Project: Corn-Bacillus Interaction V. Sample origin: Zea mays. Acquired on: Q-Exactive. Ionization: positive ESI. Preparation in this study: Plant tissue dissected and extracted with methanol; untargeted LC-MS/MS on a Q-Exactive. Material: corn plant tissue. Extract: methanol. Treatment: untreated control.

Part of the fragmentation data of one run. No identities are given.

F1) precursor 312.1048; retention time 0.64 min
<moz>263.007 244.997 219.018 201.007 181.092 180.088 173.015 152.059 151.059 150.055 139.039 138.055 127.039 122.060 115.075 97.028 85.029 84.960</moz>
<h>141 90 64 40 50 679 38 46 111 999 60 44 58 43 44 70 253 45</h>

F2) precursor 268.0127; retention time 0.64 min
<moz>263.007 250.966 244.997 237.028 226.056 219.018 205.002 201.007 196.993 186.991 182.997 180.011 175.030 173.012 164.017 155.002 130.982 116.966</moz>
<h>999 137 730 171 206 616 238 395 155 394 142 489 170 660 215 350 511 167</h>

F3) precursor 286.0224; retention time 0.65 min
<moz>267.142 264.011 263.007 246.000 244.997 237.028 226.986 219.018 205.002 201.007 186.991 182.999 175.028 173.012 164.034 158.997 155.001 130.982</moz>
<h>204 99 999 70 706 106 72 404 106 227 219 67 81 281 63 62 150 79</h>

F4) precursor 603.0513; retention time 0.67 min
<moz>433.029 416.021 415.019 371.030 281.149 264.011 263.007 244.997 237.028 226.986 219.018 205.005 201.007 186.992 182.996 175.028 173.012 155.001</moz>
<h>68 74 362 72 99 98 999 689 131 72 644 64 479 108 69 131 145 76</h>

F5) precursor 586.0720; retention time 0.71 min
<moz>407.012 406.009 362.021 298.024 287.007 280.013 263.007 258.028 256.013 245.000 244.017 240.018 238.002 237.029 226.006 219.018 212.023 98.976</moz>
<h>189 999 144 197 186 400 279 184 502 155 225 390 126 161 300 224 161 113</h>

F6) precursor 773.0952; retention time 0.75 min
<moz>414.011 413.004 374.990 346.996 295.985 277.974 253.974 252.967 251.959 241.975 235.964 234.990 225.980 223.964 216.980 195.969 167.975 158.974</moz>
<h>423 669 375 305 387 758 562 999 555 603 498 932 788 407 315 979 413 338</h>

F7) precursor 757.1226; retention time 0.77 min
<moz>577.061 475.030 457.019 417.024 401.029 399.012 322.023 298.023 280.012 268.013 265.997 258.028 256.013 247.986 244.017 240.018 238.002 226.002</moz>
<h>196 197 442 163 226 182 223 603 999 271 592 265 534 210 257 412 236 342</h>

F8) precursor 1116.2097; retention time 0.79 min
<moz>577.062 475.030 457.019 417.023 401.028 359.020 322.023 298.023 280.012 268.013 265.997 258.028 256.013 247.986 244.012 240.018 238.003 226.002</moz>
<h>667 215 554 181 356 215 224 710 999 281 663 235 446 230 202 378 201 377</h>

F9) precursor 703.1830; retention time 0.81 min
<moz>198.040 183.048 182.045 180.029 165.038 164.034 152.034 136.039</moz>
<h>119 34 412 220 106 999 101 79</h>

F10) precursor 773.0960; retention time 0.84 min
<moz>414.008 413.004 346.996 295.985 277.974 269.969 253.974 252.967 251.959 241.975 235.964 234.990 225.980 223.964 216.979 195.969 167.974 158.974</moz>
<h>367 712 361 431 834 366 636 946 549 555 481 899 693 438 319 999 426 370</h>

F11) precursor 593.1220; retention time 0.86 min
<moz>383.078 382.074 382.029 365.079 232.054 231.047 203.052 186.046 185.042 147.031</moz>
<h>214 999 53 38 33 395 223 60 721 38</h>

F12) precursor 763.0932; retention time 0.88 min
<moz>458.010 456.999 405.019 404.010 374.006 303.993 284.018 277.981 261.983 249.982 233.992 221.988 194.979 182.980 180.029 166.984 164.037 152.036</moz>
<h>200 654 233 999 196 283 148 195 302 505 507 395 190 140 678 155 233 176</h>

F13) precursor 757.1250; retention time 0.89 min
<moz>577.061 475.029 457.018 417.022 401.029 399.013 338.018 298.023 280.012 268.013 265.997 258.028 256.013 247.986 244.017 240.018 238.002 226.002</moz>
<h>181 248 434 174 250 169 168 626 999 282 567 269 562 205 249 428 229 387</h>

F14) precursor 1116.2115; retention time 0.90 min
<moz>577.062 475.031 457.020 417.032 401.028 399.020 338.023 322.030 298.023 280.012 268.012 265.997 256.012 247.987 244.017 240.019 238.006 226.002</moz>
<h>672 256 577 205 302 192 216 208 581 999 261 537 396 260 196 272 183 308</h>

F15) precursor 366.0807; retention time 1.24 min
<moz>366.079 348.072 327.019 320.079 315.893 302.214 234.994 185.043 182.975 158.974 155.839 136.063 127.140 90.977 87.983</moz>
<h>999 180 74 88 51 53 235 59 44 43 41 88 43 100 46</h>

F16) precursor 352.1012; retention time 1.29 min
<moz>352.100 230.143 190.050 176.075 173.082 168.848 163.041 147.046</moz>
<h>999 62 196 56 101 50 59 64</h>

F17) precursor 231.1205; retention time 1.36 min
<moz>231.121 222.946 214.109 208.959 204.933 186.927 186.115 176.938 174.130 173.023 164.985 164.036 161.097 158.998 158.930 125.098 86.097 84.960</moz>
<h>999 62 36 223 234 38 105 223 118 45 67 68 43 33 170 41 104 338</h>

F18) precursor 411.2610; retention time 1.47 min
<moz>367.070 301.144 237.031 231.051 214.130 213.124 185.044 179.035 171.152 163.041 116.071 116.065</moz>
<h>194 46 37 32 120 999 89 31 34 34 163 34</h>

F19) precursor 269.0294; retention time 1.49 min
<moz>269.029 252.022 251.019 153.020 84.960</moz>
<h>366 161 999 39 32</h>

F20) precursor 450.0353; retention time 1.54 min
<moz>365.022 339.039 321.028 274.035 273.028 256.025 255.017 237.007 218.998 202.987 184.976 163.039 158.998</moz>
<h>67 131 144 105 830 111 999 283 45 258 219 222 52</h>

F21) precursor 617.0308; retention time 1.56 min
<moz>456.001 454.998 436.989 282.997 273.028 264.987 255.017 237.007 220.997 208.997 190.986 177.007 164.043 163.039 158.997 150.992 132.981 131.002</moz>
<h>113 576 124 152 117 403 240 635 212 129 98 211 120 999 204 316 110 154</h>

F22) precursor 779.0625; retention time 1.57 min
<moz>454.998 436.987 409.017 295.018 282.997 273.028 264.986 255.017 238.011 237.007 220.997 218.997 177.007 164.042 163.039 158.997 150.993 145.028</moz>
<h>484 112 138 71 77 113 174 326 82 869 97 138 146 102 999 120 110 92</h>

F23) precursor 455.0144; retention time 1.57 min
<moz>339.039 321.028 274.036 273.028 256.025 255.017 254.993 238.013 237.007 218.997 211.030 177.009 164.045 163.039 145.030 135.045</moz>
<h>136 113 60 768 118 999 62 85 827 151 35 62 65 651 31 54</h>

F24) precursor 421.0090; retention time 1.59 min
<moz>380.991 379.982 361.972 355.008 354.004 336.999 335.992 318.988 317.982 311.991 287.997 270.985 269.982 265.954 251.971 223.981 205.969 163.039</moz>
<h>38 242 304 56 270 60 369 40 242 209 116 148 999 103 500 106 105 223</h>

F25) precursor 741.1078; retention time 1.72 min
<moz>398.999 398.014 397.009 343.001 279.990 261.979 237.980 236.972 235.964 234.990 225.980 219.969 209.985 207.969 191.974 158.974 151.979 147.044</moz>
<h>486 549 999 279 432 431 544 568 397 690 718 380 651 549 283 275 508 358</h>

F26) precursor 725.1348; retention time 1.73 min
<moz>545.072 485.050 444.042 443.040 425.029 403.045 385.034 264.018 263.033 250.002 240.018 231.995 228.087 222.007 210.007 147.044 140.071 139.063</moz>
<h>141 101 87 392 330 89 131 87 89 184 237 101 79 94 118 999 141 101</h>

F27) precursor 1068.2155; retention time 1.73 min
<moz>546.074 545.071 485.053 444.044 443.039 425.029 403.053 385.035 268.013 264.022 250.002 240.018 231.996 222.011 210.008 182.048 164.034 147.044</moz>
<h>252 999 327 245 856 879 216 491 234 217 444 583 263 227 301 217 495 560</h>

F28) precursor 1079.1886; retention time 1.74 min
<moz>573.059 572.056 545.071 443.039 425.030 391.991 340.034 322.023 298.023 282.028 280.012 264.022 258.029 250.006 240.018 224.023 222.008 147.044</moz>
<h>263 999 428 455 410 271 363 715 439 218 474 252 236 226 941 257 274 750</h>

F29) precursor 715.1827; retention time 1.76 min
<moz>183.050 182.045 165.038 164.034 148.047 147.044 119.050</moz>
<h>38 577 119 999 77 739 31</h>

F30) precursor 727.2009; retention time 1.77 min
<moz>390.139 338.065 284.125 264.036 263.033 228.087 210.079 181.061 164.073 152.071 150.055 148.048 147.044 141.074 140.071 139.063 138.055 124.008</moz>
<h>108 342 114 71 644 464 75 311 93 241 140 128 622 90 999 699 129 70</h>

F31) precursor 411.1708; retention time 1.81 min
<moz>411.172 296.172 295.165 274.133 256.121 251.089 250.117 249.110 239.026 231.099 213.125 204.058 203.052 185.044 147.046 130.088 127.040 86.097</moz>
<h>999 18 179 90 25 137 77 483 47 139 22 22 391 60 26 68 26 20</h>

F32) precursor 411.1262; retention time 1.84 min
<moz>295.169 251.092 250.113 249.110 231.100 204.058 203.052 185.045 147.046</moz>
<h>69 61 178 999 112 31 430 64 56</h>

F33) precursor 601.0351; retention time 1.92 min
<moz>454.998 436.987 282.997 264.986 257.033 248.053 239.024 178.050 177.007 158.997 150.991 149.012 148.047 147.044 131.002 119.049 112.991 86.096</moz>
<h>319 118 120 244 104 80 175 129 186 162 182 120 113 999 148 106 74 98</h>

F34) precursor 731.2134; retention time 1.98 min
<moz>212.055 196.060 194.045 179.053 178.050 166.050 150.055</moz>
<h>75 257 201 101 999 179 105</h>

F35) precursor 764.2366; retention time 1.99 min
<moz>213.059 212.055 195.048 194.045 167.053 166.050 138.055 110.060 85.028</moz>
<h>79 653 106 999 73 906 46 34 50</h>

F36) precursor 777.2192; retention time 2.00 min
<moz>242.066 225.059 224.055 213.059 212.055 197.064 196.060 195.048 194.045 181.037 167.053 166.050 153.054 138.055 137.047 123.044 110.060 95.049</moz>
<h>196 125 945 41 351 63 596 101 999 130 84 907 56 46 51 51 46 30</h>

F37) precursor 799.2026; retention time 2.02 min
<moz>427.104 426.101 409.099 397.094 396.090 266.982 246.037 232.051 231.048 218.042 209.985 203.053 191.055 186.046 185.042</moz>
<h>194 999 31 30 148 46 32 45 499 31 52 177 126 65 817</h>

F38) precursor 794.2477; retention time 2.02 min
<moz>243.069 242.066 225.059 224.055 212.055 197.064 196.060 194.045 181.037 166.050 153.054 137.047</moz>
<h>60 499 129 999 113 62 606 185 105 166 49 34</h>

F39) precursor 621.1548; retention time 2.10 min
<moz>397.094 396.090 379.094 288.058 287.054 237.030 232.054 231.048 203.053 186.049 185.042 184.172 177.055 150.055 147.044 140.068 127.040 107.049</moz>
<h>156 694 52 116 560 39 54 692 184 59 999 118 37 177 89 93 55 137</h>

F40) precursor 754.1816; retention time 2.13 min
<moz>396.097 382.091 381.090 380.095 350.082 349.076 337.092 240.021 231.048 186.052 185.042 169.049 157.049 128.046 127.038 113.022 97.027 96.019</moz>
<h>201 139 547 999 191 394 102 64 201 128 394 136 137 61 123 146 58 132</h>

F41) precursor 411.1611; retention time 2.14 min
<moz>411.161 381.122 270.031 251.184 242.034 241.028 240.021 233.117 231.103 224.023 203.052 201.037 185.042 184.073 166.050 164.036 117.091 86.097</moz>
<h>999 80 65 122 217 74 67 39 107 140 579 185 196 797 172 78 120 85</h>

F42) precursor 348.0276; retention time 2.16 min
<moz>325.012 307.001 285.985 283.985 265.974 255.990 243.974 239.996 237.980 230.995 225.980 221.985 212.985 212.001 210.987 209.985 181.990 151.979</moz>
<h>104 190 87 100 338 423 87 399 239 75 97 215 112 159 99 999 385 184</h>

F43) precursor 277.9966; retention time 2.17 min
<moz>277.996 258.028 240.018 120.981 102.970 86.097 84.960</moz>
<h>36 31 35 89 242 180 999</h>

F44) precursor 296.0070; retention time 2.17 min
<moz>296.007 277.996 274.030 268.014 258.029 256.020 254.024 246.035 240.018 232.928 201.038 200.030 198.034 120.981 102.970 84.960 84.044</moz>
<h>247 103 102 35 34 510 32 63 48 40 50 240 33 81 221 999 41</h>

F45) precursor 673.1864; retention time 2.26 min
<moz>673.185 512.145 511.135 481.387 466.136 465.126 443.154 416.132 385.027 355.180 303.074 281.097 219.826 218.084 163.041 147.046</moz>
<h>999 101 274 20 31 178 80 24 24 29 159 109 20 25 33 101</h>

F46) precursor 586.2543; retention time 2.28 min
<moz>569.125 228.132 227.128 210.084 209.081 193.086 191.107 191.071 181.122 181.086 177.055 161.062 153.093 149.060 125.060 121.066 106.041 93.034</moz>
<h>86 71 439 128 999 68 127 155 91 263 313 83 106 318 57 110 68 80</h>

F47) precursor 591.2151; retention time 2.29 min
<moz>591.209 431.191 430.177 429.174 366.129 365.121 351.105 268.124 267.120 267.094 263.077 233.078 232.071 219.067 203.084 175.039</moz>
<h>958 45 155 637 41 145 204 143 999 59 34 36 283 63 66 60</h>

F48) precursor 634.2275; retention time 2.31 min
<moz>474.146 473.142 314.171 246.050 217.119 216.063 210.085 209.081 198.053 181.086 177.055 153.091 150.066 149.060 125.061 121.066 106.043 93.034</moz>
<h>202 999 110 127 72 232 122 947 90 238 263 125 41 317 45 82 56 91</h>

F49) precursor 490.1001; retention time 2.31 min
<moz>490.099 411.122 402.083 329.055 328.046 323.096 263.139 248.053 241.037 240.030 186.051 185.042 169.050 163.039 161.045 160.037 157.049 85.029</moz>
<h>999 34 70 37 265 61 86 179 53 458 33 87 20 61 232 505 33 21</h>

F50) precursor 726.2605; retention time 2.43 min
<moz>379.088 317.071 308.090 294.081 233.060 223.042 210.088 209.081 181.086 179.049 177.055 162.022 153.091 149.060 125.061 121.065 93.034 76.022</moz>
<h>122 79 508 92 122 127 117 999 306 420 335 211 130 428 72 135 152 174</h>

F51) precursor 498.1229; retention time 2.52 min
<moz>498.118 410.115 352.122 336.075 318.061 306.119 301.164 284.157 283.154 249.056 248.053 209.118 184.076 163.114 129.056</moz>
<h>829 79 159 183 43 43 87 90 438 120 999 83 58 60 52</h>

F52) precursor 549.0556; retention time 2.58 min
<moz>521.060 513.139 504.053 503.050 495.129 477.117 469.112 459.108 451.104 433.092 423.108 405.097 395.029 379.089 378.022 377.018 359.015 337.070</moz>
<h>86 118 85 309 175 69 74 63 70 64 74 128 236 131 177 999 122 108</h>

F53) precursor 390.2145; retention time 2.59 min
<moz>390.214 327.132 245.027 212.058 194.045 167.034 166.050 150.027 149.023 136.062</moz>
<h>999 25 21 13 55 40 57 18 416 130</h>

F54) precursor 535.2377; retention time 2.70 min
<moz>504.233 503.218 434.161 432.192 431.189 339.086 288.064 287.054 177.055 177.033 166.052 165.141 145.062 130.051</moz>
<h>69 162 80 221 999 102 46 177 102 101 46 39 45 45</h>

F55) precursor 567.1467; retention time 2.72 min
<moz>194.045 167.054 166.050 138.055 127.039 123.044 122.060 110.060</moz>
<h>237 108 999 357 52 34 50 120</h>

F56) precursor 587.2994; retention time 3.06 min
<moz>587.305 557.237 447.348 428.192 425.261 405.229 391.178 281.161 280.158 259.082 250.144 211.135 193.125 175.135 164.035 147.074 140.070 117.091</moz>
<h>999 25 13 19 17 14 16 18 17 18 95 13 17 44 19 13 23 138</h>

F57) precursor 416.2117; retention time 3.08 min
<moz>381.105 355.195 354.192 354.153 352.094 337.074 326.202 322.165 313.075 294.174 284.067 283.064 254.147 253.145 207.138</moz>
<h>111 237 999 47 32 47 120 184 115 80 79 107 80 230 61</h>

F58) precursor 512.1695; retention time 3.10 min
<moz>496.168 495.162 494.160 466.173 437.145 410.150 409.144 391.138 382.152 381.153 363.143 351.220 345.131 323.093 280.103 279.120 262.093 109.029</moz>
<h>65 307 999 162 140 51 331 49 170 156 115 173 51 78 113 45 54 150</h>

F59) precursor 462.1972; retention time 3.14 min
<moz>413.153 259.136 249.148 217.002 207.142 184.074 171.119 136.062 125.002 110.073 105.071 86.097 81.071</moz>
<h>47 35 101 38 42 999 42 71 46 54 39 133 45</h>

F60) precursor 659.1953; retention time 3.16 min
<moz>498.152 497.150 332.084 331.081 330.072 329.065 316.062 315.055 209.084</moz>
<h>66 261 185 999 31 98 38 47 49</h>
